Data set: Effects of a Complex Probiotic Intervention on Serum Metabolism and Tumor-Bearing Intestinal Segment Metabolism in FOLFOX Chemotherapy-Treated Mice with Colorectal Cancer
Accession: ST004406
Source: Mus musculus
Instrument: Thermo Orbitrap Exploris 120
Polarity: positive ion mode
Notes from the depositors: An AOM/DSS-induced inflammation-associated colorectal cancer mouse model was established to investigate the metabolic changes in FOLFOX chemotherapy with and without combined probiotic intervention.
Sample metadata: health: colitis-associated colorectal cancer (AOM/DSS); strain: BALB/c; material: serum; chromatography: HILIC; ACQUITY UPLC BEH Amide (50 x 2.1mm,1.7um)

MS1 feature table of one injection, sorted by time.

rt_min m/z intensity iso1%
5.24 99.092 9.5e4 -
5.24 206.152 8.4e4 -
5.26 191.154 8.5e4 -
5.27 122.081 1.1e6 4
5.27 146.081 2.4e5 -
5.27 120.081 2.0e5 -
5.27 202.180 1.2e5 -
5.27 165.139 7.8e4 -
5.27 106.065 7.0e4 -
5.27 127.098 6.7e4 -
5.28 317.115 6.1e4 -
5.30 151.123 7.9e4 -
5.32 177.139 9.6e4 -
5.35 349.166 6.2e4 -
5.43 130.159 4.8e5 9
5.45 183.149 6.3e4 -
5.46 260.213 1.0e5 -
5.50 246.197 8.7e4 -
5.63 250.988 1.1e5 -
5.67 338.342 2.2e5 -
5.74 647.461 1.3e5 46
